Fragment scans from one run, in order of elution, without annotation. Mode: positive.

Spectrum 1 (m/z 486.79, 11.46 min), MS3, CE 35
m/z 325.0506 (100)

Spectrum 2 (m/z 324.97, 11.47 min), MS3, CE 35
m/z 114.5600 (95)
m/z 144.9327 (14)
m/z 162.8767 (75)
m/z 271.2600 (16)
m/z 288.4738 (56)
m/z 306.9763 (100)

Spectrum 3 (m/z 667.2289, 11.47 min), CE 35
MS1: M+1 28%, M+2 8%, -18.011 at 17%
m/z 324.7820 (72)
m/z 342.9594 (21)
m/z 468.7021 (8)
m/z 486.7662 (77)
m/z 504.8834 (27)
m/z 648.8417 (100)

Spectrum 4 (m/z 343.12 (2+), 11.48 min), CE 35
m/z 162.7466 (13)
m/z 177.3179 (3)
m/z 199.1318 (3)
m/z 253.0683 (2)
m/z 271.2126 (7)
m/z 280.2201 (3)
m/z 288.9143 (7)
m/z 299.8207 (3)
m/z 324.9397 (100)

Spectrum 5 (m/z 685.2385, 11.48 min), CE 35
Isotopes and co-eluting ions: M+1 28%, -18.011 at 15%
m/z 247.1940 (5)
m/z 290.8579 (5)
m/z 309.1344 (5)
m/z 343.1231 (8)
m/z 344.1639 (9)
m/z 345.0284 (5)
m/z 377.2109 (19)
m/z 416.0414 (14)
m/z 488.9677 (28)
m/z 516.2261 (39)
m/z 525.2587 (8)
m/z 615.0007 (7)
m/z 651.0685 (50)
m/z 668.8669 (100)
m/z 669.5109 (3)

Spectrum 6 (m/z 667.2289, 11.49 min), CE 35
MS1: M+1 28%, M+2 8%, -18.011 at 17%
m/z 324.9499 (14)
m/z 487.1545 (41)
m/z 504.8861 (14)
m/z 559.7761 (53)
m/z 623.0786 (14)
m/z 632.0204 (11)
m/z 648.9506 (100)
m/z 650.3400 (5)

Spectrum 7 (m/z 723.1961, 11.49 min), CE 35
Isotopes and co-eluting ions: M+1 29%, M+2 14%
m/z 381.2582 (100)
m/z 414.1072 (44)

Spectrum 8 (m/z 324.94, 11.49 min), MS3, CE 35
m/z 150.8801 (70)
m/z 271.0509 (100)

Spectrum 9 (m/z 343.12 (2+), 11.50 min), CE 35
m/z 162.9888 (12)
m/z 180.8607 (3)
m/z 288.8358 (4)
m/z 306.2200 (3)
m/z 306.9119 (6)
m/z 324.9157 (100)

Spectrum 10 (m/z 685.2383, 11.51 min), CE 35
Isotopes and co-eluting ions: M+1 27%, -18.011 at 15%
m/z 230.0651 (91)
m/z 327.0902 (96)
m/z 560.0565 (22)
m/z 629.7295 (38)
m/z 650.1315 (59)
m/z 668.7449 (100)
m/z 669.5903 (21)

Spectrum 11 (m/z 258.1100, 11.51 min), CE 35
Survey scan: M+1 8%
m/z 103.9480 (100)

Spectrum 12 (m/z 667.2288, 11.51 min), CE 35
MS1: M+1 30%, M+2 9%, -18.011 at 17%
m/z 325.7852 (22)
m/z 343.2153 (20)
m/z 343.9807 (16)
m/z 407.2153 (7)
m/z 469.8943 (8)
m/z 485.8878 (10)
m/z 488.0350 (100)
m/z 506.0343 (27)
m/z 560.0575 (11)
m/z 614.1302 (9)
m/z 649.1776 (15)
m/z 650.1153 (75)
m/z 658.9449 (40)

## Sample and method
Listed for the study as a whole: food metagenome, blank sample
Mass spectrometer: LTQ-FT (Thermo Fisher Scientific)
Run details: organism: food metagenome; food: Lactic acid bacteria beverages
Data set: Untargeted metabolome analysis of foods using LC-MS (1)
